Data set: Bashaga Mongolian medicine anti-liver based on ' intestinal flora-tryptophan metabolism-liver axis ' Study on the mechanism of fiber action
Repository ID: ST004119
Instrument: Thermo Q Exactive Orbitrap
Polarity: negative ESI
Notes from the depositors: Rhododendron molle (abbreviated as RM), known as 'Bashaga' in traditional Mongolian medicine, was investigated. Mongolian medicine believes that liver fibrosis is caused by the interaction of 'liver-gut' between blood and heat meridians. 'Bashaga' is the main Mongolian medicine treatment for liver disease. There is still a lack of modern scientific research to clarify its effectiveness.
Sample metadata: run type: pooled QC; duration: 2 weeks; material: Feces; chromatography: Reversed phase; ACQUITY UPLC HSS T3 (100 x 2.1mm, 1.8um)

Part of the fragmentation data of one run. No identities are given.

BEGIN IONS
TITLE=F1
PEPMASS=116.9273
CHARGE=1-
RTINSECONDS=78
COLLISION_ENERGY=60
116.9272 18
100.9246 11
99.9244 100
END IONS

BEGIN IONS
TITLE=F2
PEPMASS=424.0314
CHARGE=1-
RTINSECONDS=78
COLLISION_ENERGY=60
315.6493 95
129.7517 97
99.9240 98
78.9575 100
70.1445 83
66.6851 79
END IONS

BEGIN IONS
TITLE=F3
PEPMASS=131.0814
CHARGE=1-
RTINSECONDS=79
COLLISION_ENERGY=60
124.4225 66
92.3435 100
85.4461 59
74.5084 48
73.7750 54
71.0124 67
66.9940 56
59.4462 51
END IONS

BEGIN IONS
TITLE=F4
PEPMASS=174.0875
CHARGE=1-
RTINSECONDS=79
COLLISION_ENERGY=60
131.0815 100
118.9651 4
83.0599 7
70.9039 3
69.9637 3
END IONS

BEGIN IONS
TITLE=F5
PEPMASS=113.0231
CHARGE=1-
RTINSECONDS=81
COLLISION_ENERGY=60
92.3430 41
73.7625 19
62.8785 18
58.4907 20
57.0331 40
55.0174 100
54.4660 20
END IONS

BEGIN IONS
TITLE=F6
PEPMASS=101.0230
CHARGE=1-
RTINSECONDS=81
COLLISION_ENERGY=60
79.6151 97
73.7553 84
70.9408 84
57.3797 88
55.0174 100
53.5394 79
END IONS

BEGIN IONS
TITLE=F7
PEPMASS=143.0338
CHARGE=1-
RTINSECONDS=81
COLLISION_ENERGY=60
120.2898 11
107.9571 10
83.8089 10
79.9560 100
79.7651 9
70.2382 9
END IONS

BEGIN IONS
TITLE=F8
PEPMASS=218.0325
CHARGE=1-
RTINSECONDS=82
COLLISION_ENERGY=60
130.7631 71
129.3005 58
120.1339 61
92.3432 75
79.9561 100
79.1319 56
74.9229 61
63.5232 61
53.5052 55
52.1747 53
END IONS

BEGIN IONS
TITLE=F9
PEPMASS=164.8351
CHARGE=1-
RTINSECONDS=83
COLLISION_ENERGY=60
164.8353 100
79.9558 33
61.9869 36
52.9809 12
END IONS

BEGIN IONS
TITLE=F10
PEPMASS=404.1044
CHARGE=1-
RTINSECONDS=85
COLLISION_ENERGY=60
92.3424 1
61.9869 100
END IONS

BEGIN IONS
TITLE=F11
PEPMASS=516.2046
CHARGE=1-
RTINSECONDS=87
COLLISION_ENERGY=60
208.9256 7
131.0811 100
71.0123 9
59.0124 11
53.0556 6
END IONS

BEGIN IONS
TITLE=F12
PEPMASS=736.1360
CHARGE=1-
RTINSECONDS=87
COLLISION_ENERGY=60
520.9365 8
123.9451 43
114.9474 33
106.9425 10
105.9345 12
104.9266 12
103.9187 45
87.9238 100
71.0123 28
58.0044 9
END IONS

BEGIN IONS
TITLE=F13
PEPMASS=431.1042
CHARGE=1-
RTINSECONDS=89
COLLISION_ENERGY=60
379.8409 25
352.0950 26
205.9515 26
122.8927 100
110.0136 22
88.9866 95
61.8986 22
60.9918 85
53.9358 19
END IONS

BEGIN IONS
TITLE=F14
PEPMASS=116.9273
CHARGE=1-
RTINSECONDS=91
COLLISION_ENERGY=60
116.9271 17
100.9246 10
99.9244 100
END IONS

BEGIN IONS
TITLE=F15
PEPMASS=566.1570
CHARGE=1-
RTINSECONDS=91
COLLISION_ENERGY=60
78.9574 3
61.9869 100
END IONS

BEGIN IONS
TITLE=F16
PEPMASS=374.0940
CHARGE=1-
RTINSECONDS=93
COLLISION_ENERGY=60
151.9338 1
135.9537 1
105.9239 1
61.9869 100
END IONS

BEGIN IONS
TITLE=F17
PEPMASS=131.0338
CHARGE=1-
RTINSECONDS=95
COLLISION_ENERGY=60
122.2079 18
115.6222 20
94.5350 16
92.3434 100
65.2953 17
56.3930 16
54.2238 18
50.1926 13
END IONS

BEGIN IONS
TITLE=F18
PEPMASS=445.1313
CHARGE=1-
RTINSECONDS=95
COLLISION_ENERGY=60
181.1473 3
92.3412 14
89.3657 2
72.3340 3
66.0900 2
61.9869 100
56.4558 2
53.6395 2
52.5154 2
50.4970 2
END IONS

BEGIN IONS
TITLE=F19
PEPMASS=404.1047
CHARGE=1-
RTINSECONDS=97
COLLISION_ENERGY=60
61.9869 100
END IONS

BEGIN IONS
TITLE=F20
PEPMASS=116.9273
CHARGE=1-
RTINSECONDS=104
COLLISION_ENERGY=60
116.9272 17
100.9245 8
99.9244 100
END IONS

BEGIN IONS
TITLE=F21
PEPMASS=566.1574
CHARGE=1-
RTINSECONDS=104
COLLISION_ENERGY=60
514.1841 6
501.4632 8
470.4375 7
384.1100 7
229.1444 7
139.1455 6
61.9869 100
58.0089 5
END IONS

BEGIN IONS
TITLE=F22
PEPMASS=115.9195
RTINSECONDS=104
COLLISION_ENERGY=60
115.9192 1
99.9244 100
97.9300 1
END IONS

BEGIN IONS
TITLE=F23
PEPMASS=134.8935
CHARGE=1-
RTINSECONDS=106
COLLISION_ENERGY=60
92.3420 100
78.4733 65
65.2281 55
62.3210 57
51.3452 45
50.4729 54
END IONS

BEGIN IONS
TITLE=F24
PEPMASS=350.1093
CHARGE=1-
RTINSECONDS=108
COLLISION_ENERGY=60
271.0297 77
112.1541 76
87.9239 100
87.0073 82
END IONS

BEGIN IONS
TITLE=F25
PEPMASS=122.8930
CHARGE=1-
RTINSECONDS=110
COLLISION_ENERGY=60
120.2999 25
112.7227 24
92.3416 37
88.9179 25
87.9239 100
67.4497 19
52.7143 21
END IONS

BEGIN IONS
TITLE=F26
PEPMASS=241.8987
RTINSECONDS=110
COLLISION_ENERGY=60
104.9189 2
103.9188 100
61.9869 20
END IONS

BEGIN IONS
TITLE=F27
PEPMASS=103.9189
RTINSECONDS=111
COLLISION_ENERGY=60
103.9188 100
91.0650 3
87.9239 57
82.8709 4
53.0675 3
END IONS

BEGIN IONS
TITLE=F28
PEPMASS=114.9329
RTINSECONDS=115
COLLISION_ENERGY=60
114.9326 20
101.9257 11
99.9244 100
97.9298 76
END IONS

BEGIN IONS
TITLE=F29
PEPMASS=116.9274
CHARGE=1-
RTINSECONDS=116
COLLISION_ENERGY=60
116.9272 15
100.9246 9
99.9244 100
END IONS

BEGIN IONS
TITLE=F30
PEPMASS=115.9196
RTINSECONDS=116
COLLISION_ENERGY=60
115.9195 2
99.9243 100
97.9298 3
END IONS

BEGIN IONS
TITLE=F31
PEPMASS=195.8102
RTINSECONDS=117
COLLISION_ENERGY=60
152.8941 1
104.9192 2
103.9188 100
61.9869 21
END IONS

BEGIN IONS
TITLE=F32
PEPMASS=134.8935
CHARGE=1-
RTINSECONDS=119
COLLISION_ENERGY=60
127.6732 100
99.0462 75
95.2934 87
92.3413 92
74.8988 76
63.1824 75
53.2113 73
END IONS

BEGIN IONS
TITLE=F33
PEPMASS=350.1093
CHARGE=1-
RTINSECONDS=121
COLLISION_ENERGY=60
145.8284 94
113.1079 93
87.9706 85
87.9231 92
63.9967 100
END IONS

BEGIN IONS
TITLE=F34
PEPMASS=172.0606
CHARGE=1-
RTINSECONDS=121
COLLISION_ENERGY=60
99.9244 100
94.0166 13
75.8990 12
63.0277 12
END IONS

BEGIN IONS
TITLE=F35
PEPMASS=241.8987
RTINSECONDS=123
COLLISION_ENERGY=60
104.9192 2
103.9188 100
61.9869 20
END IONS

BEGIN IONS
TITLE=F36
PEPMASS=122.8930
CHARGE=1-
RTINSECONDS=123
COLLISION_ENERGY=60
117.1256 22
112.4372 24
107.4419 28
92.3443 28
87.9239 100
80.1789 23
74.6083 21
62.4648 22
52.3858 20
51.8732 19
END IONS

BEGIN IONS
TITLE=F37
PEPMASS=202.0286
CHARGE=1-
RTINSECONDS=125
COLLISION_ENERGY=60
158.2843 3
154.2826 3
115.4303 3
106.3835 3
92.3424 4
88.1774 3
80.9637 21
79.9559 100
66.1373 3
63.3144 3
END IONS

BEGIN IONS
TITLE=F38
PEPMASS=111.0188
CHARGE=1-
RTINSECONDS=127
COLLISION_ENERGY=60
111.0188 100
92.3425 39
83.0265 22
57.5628 24
56.6878 21
END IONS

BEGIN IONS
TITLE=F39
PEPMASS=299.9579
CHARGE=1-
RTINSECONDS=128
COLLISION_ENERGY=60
181.4585 78
154.4481 73
112.3854 72
101.3004 59
96.9420 71
92.3418 100
86.1953 80
78.8662 78
END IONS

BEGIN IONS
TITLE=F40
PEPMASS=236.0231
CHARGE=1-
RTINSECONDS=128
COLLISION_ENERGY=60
105.9505 12
80.9636 87
79.9558 100
64.0629 12
61.9869 25
61.9738 14
END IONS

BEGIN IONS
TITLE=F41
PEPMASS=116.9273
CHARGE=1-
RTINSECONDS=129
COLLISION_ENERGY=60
116.9272 15
100.9245 9
99.9244 100
END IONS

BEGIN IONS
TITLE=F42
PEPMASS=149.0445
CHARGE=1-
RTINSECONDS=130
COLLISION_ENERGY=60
103.9189 91
75.0072 52
66.0083 100
61.9867 11
END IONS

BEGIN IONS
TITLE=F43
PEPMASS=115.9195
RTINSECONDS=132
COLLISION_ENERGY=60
115.9196 1
99.9244 100
END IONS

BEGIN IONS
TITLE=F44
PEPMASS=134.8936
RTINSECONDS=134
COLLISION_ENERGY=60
107.0347 100
92.0239 20
66.8873 8
65.0129 8
END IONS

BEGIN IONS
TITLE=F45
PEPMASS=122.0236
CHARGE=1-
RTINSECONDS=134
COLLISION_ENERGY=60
59.9829 100
58.7031 99
END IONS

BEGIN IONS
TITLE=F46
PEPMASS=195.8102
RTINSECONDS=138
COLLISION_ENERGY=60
104.9193 1
103.9188 100
96.9586 1
61.9869 21
END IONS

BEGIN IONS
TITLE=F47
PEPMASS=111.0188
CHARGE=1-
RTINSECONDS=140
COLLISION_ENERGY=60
92.3444 100
89.5293 65
73.7042 65
70.6176 60
67.2305 57
62.2882 70
59.6227 62
58.4146 65
50.9279 61
END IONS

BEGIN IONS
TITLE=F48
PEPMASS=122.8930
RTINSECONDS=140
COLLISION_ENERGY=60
106.6126 19
87.9238 100
81.1561 24
68.9705 22
63.2723 20
52.1964 20
51.2809 21
51.2344 18
50.1763 19
END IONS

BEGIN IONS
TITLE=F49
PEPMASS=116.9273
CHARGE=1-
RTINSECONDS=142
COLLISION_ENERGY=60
116.9271 14
100.9245 10
99.9244 100
END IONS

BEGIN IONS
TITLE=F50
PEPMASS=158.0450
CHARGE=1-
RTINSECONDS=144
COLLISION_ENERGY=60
128.0337 11
110.0335 6
98.9815 6
96.0442 99
82.0283 100
66.0738 6
END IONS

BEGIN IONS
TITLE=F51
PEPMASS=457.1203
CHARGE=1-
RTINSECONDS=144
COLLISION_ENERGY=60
420.0792 10
412.1775 9
356.7389 9
353.3815 9
203.8184 9
201.1242 8
75.0074 100
61.9868 15
59.0123 29
58.0046 8
END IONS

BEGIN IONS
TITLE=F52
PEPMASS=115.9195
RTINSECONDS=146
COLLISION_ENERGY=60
115.9194 3
99.9244 100
97.9299 3
END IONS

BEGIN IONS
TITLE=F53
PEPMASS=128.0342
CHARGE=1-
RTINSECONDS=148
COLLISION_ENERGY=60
75.0309 100
61.3431 82
54.9603 78
54.0460 78
52.1868 75
51.2936 70
51.1847 70
END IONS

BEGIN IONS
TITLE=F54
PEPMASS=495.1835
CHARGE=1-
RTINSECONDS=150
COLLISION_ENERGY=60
214.2137 5
100.0387 7
89.0229 26
61.9869 100
59.0124 73
58.0283 7
END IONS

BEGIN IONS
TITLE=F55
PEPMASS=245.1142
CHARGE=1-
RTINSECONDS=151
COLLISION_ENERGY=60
220.9390 11
160.0393 11
82.9956 9
80.9638 76
79.9560 100
78.9574 13
END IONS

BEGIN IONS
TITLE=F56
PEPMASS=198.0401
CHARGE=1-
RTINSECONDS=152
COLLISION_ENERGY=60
169.9837 16
126.9026 13
124.0390 19
114.9503 15
108.0438 14
94.0283 59
79.9558 17
75.9065 14
67.0288 16
65.0018 100
END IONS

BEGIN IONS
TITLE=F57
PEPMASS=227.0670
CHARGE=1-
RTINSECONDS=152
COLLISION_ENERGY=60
171.1442 22
108.0437 23
96.9587 87
94.0283 27
79.9557 41
66.0333 100
END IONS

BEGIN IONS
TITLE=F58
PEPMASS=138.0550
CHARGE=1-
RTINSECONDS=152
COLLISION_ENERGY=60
108.0442 100
94.0284 46
92.0491 51
66.0333 71
59.0719 36
END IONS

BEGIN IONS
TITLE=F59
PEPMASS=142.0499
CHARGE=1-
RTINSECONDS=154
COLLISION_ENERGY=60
116.4816 50
92.3430 100
79.4286 53
72.6124 50
70.6708 53
62.5454 65
58.0282 70
54.8322 46
END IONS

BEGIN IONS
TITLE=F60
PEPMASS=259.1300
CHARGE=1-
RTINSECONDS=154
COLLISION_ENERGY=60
190.0104 50
183.8623 49
99.9236 71
93.8646 47
80.9636 100
80.0495 48
79.9558 87
END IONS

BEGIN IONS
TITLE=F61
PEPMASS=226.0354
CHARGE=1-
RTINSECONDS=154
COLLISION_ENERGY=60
122.1018 9
120.0440 24
108.0443 100
107.0361 48
96.9586 15
80.9638 15
79.9555 13
66.0333 18
61.9870 10
END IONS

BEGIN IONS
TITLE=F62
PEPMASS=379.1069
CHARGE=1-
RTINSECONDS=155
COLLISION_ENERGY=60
120.0551 5
95.0049 4
80.9637 19
79.9559 100
76.9688 23
70.9639 4
61.9868 10
END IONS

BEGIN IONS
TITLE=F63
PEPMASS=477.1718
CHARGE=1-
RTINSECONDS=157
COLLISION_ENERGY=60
364.8435 11
349.9536 10
201.7883 11
96.9588 100
89.0231 11
79.9559 22
61.9869 8
END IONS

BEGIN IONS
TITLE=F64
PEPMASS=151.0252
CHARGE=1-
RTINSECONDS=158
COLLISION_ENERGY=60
151.0249 8
108.0190 100
97.0393 5
95.8847 5
91.8654 5
79.1012 5
76.9285 5
65.9970 22
END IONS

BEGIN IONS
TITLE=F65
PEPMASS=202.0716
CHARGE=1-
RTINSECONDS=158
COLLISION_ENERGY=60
102.0543 88
98.0233 95
86.1098 61
79.9557 97
62.0317 50
59.0124 100
58.0284 87
END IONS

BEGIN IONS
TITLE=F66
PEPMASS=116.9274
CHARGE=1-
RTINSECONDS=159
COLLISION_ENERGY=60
116.9271 16
100.9246 8
99.9244 100
73.0280 3
END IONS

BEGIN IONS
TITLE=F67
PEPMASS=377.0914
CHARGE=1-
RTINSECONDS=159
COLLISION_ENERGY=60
199.2201 2
165.7939 2
129.8927 2
93.0703 2
80.9637 100
79.9558 16
61.9868 9
END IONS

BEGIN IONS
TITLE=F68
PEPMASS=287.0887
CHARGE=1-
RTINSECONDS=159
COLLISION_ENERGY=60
218.1196 60
96.0332 59
80.9639 100
79.9558 90
71.9387 48
63.9290 45
61.9866 52
END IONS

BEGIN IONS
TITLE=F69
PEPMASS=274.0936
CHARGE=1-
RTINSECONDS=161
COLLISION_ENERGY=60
222.0765 8
156.0304 8
100.0396 9
98.0232 12
94.0288 7
89.0229 37
80.9637 100
79.9560 88
59.0124 9
58.0282 29
END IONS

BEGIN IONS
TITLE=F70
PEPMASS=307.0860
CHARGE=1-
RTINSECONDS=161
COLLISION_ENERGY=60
260.0680 4
132.9437 4
109.0376 3
80.9638 100
79.9560 48
57.0330 4
END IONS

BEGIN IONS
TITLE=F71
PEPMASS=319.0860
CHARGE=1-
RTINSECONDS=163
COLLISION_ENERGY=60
175.2097 5
116.9277 5
99.9245 10
80.9637 100
79.9558 49
61.9870 6
51.9819 5
END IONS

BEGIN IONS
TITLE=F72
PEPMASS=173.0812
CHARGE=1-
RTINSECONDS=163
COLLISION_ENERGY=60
147.8886 52
99.9244 88
80.0570 39
57.0329 100
END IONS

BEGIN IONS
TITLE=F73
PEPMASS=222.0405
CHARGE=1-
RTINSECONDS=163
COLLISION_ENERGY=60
160.0391 54
132.0442 39
131.0364 27
117.0332 8
108.0443 34
107.0362 20
104.0491 16
91.0175 100
79.9557 10
65.0018 11
END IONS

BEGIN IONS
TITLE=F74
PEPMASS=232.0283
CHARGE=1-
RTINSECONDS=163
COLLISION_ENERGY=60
149.9557 8
124.0389 17
99.9243 14
94.0285 85
85.0280 32
82.0283 33
80.9637 64
79.9559 100
74.0198 7
66.0335 53
END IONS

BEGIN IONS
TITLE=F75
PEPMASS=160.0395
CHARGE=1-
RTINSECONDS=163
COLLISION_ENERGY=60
132.2144 12
100.8263 12
76.1217 11
74.6697 12
61.9869 100
56.1483 11
50.9921 10
END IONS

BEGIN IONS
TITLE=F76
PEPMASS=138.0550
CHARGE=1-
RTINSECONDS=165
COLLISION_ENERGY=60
127.6628 72
94.0281 69
93.1659 71
93.0330 100
92.3459 69
92.3408 80
87.7855 54
62.2269 63
58.8740 52
54.7039 61
END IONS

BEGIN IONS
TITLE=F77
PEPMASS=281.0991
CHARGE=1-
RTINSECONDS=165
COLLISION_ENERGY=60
240.8292 6
146.9067 7
80.9636 29
79.9558 12
61.9870 100
END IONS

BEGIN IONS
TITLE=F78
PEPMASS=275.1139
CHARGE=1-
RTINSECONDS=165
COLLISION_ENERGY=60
268.7385 11
89.0227 12
80.9638 100
79.9559 82
76.0478 11
59.0123 13
58.9135 12
END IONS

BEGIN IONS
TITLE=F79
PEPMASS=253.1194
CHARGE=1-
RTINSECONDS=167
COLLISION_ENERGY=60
238.8773 16
103.9184 17
94.0284 100
83.0357 14
82.1049 16
80.9637 34
79.9559 18
66.0334 76
END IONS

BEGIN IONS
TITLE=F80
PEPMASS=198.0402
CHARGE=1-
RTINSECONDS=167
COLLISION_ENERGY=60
114.9501 4
107.0574 2
83.0316 3
82.0283 100
81.0204 14
79.9558 3
64.0748 3
61.9869 20
END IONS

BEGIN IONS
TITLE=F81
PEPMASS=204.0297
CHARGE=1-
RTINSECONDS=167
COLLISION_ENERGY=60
160.0385 38
159.0317 49
132.0440 16
131.0363 100
105.0698 8
104.0491 20
79.9556 16
END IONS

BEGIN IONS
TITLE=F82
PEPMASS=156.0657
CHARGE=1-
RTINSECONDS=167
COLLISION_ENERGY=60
136.6433 86
97.9188 79
93.8872 71
92.3443 100
75.7651 58
61.9869 56
END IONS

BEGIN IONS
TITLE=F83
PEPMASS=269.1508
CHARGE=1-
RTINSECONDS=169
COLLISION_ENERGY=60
105.0495 40
88.0244 50
79.9559 100
59.0120 45
58.0281 54
END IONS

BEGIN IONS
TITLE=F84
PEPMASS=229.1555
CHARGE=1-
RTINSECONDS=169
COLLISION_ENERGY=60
123.7026 18
92.3427 74
86.5015 20
81.8341 18
80.9636 78
80.3604 16
79.9557 100
61.0979 18
51.4870 15
END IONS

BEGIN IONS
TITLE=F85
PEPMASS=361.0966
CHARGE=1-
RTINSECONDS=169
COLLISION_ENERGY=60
80.9637 100
79.9558 25
68.9096 4
61.9869 17
END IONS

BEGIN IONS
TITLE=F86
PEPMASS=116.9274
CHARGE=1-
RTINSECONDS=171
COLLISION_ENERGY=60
116.9272 14
100.9245 9
99.9244 100
END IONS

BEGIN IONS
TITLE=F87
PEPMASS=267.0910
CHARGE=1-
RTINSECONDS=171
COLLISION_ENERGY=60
80.9637 22
79.9559 100
66.9226 3
61.9872 3
54.9161 3
END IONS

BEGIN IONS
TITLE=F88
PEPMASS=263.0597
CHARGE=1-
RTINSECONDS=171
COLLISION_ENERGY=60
171.9098 5
96.9588 6
80.9637 100
79.9558 32
59.0123 5
56.0209 4
END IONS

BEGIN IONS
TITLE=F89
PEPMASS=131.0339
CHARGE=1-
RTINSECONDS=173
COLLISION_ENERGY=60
126.1575 11
92.3754 13
92.3435 17
87.0437 100
73.4240 10
END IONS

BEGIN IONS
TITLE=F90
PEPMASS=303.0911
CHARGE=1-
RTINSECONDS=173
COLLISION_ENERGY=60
219.0795 4
161.1559 3
160.0393 4
92.0491 3
80.9637 100
79.9559 46
61.9868 3
59.0124 3
END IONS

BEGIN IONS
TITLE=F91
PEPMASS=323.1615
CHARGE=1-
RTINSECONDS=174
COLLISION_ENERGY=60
149.0708 20
133.0396 17
123.0551 96
122.0473 100
96.9585 42
81.0396 10
80.9636 42
79.9559 74
61.9869 13
END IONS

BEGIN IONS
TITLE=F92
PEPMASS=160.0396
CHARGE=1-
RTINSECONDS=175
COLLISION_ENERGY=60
143.8886 12
142.8911 11
132.0437 11
131.0365 12
71.0085 9
61.9869 100
END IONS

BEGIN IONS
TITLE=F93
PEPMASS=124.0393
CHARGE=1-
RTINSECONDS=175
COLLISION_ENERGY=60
92.3432 100
88.3608 51
87.9240 95
63.6313 48
63.0116 45
51.4290 52
END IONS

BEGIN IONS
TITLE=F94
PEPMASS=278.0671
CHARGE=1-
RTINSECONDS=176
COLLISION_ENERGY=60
186.0542 19
174.0550 100
173.0476 49
160.0393 89
144.0442 60
132.0442 76
131.0364 50
104.0492 17
80.9637 62
79.9558 49
END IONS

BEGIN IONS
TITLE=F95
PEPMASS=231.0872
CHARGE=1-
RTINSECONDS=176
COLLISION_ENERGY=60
214.0624 9
99.9244 39
94.0648 100
85.0283 11
80.9636 23
79.9556 59
END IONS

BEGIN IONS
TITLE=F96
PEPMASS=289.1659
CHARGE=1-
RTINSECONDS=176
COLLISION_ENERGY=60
80.9636 53
79.9560 100
71.0485 8
57.0329 10
END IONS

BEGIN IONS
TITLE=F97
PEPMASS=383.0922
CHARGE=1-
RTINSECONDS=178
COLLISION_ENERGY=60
310.1878 14
173.8039 12
161.1089 14
80.9638 94
79.9560 100
61.9869 25
57.0783 11
50.9549 10
END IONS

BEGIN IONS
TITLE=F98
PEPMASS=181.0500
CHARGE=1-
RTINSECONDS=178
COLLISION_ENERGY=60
135.0438 28
134.0358 48
133.0284 9
107.0489 8
104.9263 29
92.9184 14
87.9241 56
72.9916 15
66.0335 11
61.9869 100
END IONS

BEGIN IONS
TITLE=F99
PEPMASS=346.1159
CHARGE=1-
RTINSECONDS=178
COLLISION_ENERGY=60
109.9939 16
80.9635 70
79.9559 100
61.9869 20
50.0798 11
END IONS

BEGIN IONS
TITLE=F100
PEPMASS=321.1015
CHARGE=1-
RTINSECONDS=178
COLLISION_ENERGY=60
128.9572 5
96.9586 23
80.9638 100
79.9559 53
61.9865 6
END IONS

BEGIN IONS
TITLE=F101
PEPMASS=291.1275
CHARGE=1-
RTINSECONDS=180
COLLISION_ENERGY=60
173.9628 1
80.9637 100
79.9559 11
51.0298 1
END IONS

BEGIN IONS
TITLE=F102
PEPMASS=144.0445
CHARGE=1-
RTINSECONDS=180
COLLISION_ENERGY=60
144.0444 100
117.0530 4
116.0493 74
115.9193 8
101.0594 4
99.9242 3
85.9286 5
84.0626 2
62.9287 2
53.0103 2
END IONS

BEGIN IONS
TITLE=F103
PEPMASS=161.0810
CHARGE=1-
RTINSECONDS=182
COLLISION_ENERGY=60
159.0312 39
132.0441 55
131.0362 33
120.0439 31
119.0491 100
81.9124 22
74.9783 20
56.9621 20
END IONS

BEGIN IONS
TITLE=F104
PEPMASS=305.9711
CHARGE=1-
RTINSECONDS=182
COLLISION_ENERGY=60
215.9745 17
160.0394 100
159.0316 11
147.0315 17
144.0442 11
132.0442 15
119.0489 8
96.9586 17
80.9637 15
79.9558 16
END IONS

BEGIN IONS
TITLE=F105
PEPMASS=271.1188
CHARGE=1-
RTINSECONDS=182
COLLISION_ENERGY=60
128.1153 67
80.9637 95
79.9558 100
72.9020 53
61.0801 55
END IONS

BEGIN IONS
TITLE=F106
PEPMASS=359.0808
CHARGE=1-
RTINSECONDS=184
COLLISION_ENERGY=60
318.6689 5
192.1522 4
127.1226 4
80.9637 100
79.9559 81
END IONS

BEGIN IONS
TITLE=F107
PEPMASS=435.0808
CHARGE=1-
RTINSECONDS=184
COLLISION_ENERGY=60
162.0550 70
160.0393 100
159.0317 19
147.0314 55
132.0443 13
120.0443 15
118.0285 32
96.9586 52
80.9635 16
79.9560 57
END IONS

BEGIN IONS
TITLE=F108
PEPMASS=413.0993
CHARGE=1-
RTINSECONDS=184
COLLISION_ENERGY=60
290.8766 31
227.8075 22
162.0552 94
160.0396 32
147.0315 100
134.0597 25
132.0441 32
118.0285 37
80.9639 31
79.9559 97
END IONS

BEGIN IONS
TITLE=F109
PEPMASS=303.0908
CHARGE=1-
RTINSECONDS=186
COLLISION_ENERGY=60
250.0777 4
210.1996 5
160.0391 7
147.0319 4
96.9588 4
80.9637 96
79.9559 100
59.0125 5
END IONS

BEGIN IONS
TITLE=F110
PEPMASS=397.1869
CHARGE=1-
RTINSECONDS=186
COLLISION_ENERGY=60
331.9782 79
280.7236 65
254.1898 75
80.9640 100
79.9558 89
61.9870 99
END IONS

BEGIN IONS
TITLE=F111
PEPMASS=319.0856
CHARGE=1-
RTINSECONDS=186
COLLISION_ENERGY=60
265.4710 5
174.5306 5
130.6786 5
121.7452 5
103.7183 4
96.9582 11
92.3443 8
80.9637 100
79.9559 48
68.2477 5
END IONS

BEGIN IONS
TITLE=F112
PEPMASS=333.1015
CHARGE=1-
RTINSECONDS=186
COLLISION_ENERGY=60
327.0240 13
144.0443 35
120.0424 9
116.0493 10
81.0331 83
80.9637 100
79.9558 72
75.0516 8
73.0280 13
59.0123 9
END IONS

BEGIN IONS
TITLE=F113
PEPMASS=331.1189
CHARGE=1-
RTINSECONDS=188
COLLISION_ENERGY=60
306.8094 7
160.0516 9
147.0434 9
122.0360 39
119.0487 8
98.1181 8
81.0331 100
80.9637 30
79.9560 52
57.0333 6
END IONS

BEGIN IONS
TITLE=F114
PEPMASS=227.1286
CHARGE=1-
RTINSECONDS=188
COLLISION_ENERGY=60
223.3029 68
92.3433 91
83.4984 61
81.0331 62
79.9557 100
60.4872 62
59.5179 61
57.4416 47
51.7718 57
END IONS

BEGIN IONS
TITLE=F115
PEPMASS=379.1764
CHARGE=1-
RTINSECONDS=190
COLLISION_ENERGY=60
315.7619 30
96.9582 36
90.8639 27
85.0465 30
80.9637 97
79.9557 94
73.0279 89
61.9868 100
END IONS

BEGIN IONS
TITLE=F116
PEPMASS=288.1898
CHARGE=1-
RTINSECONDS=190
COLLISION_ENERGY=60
169.8987 17
97.0644 36
92.0745 18
80.9635 100
79.9559 27
57.0330 17
END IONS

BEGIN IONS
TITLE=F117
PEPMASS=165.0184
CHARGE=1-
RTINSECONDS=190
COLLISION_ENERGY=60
121.0283 20
79.9560 17
61.9868 100
55.0330 13
END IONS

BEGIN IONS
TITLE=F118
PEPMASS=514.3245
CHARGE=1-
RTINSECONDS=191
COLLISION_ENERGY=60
79.9559 1
61.9869 100
END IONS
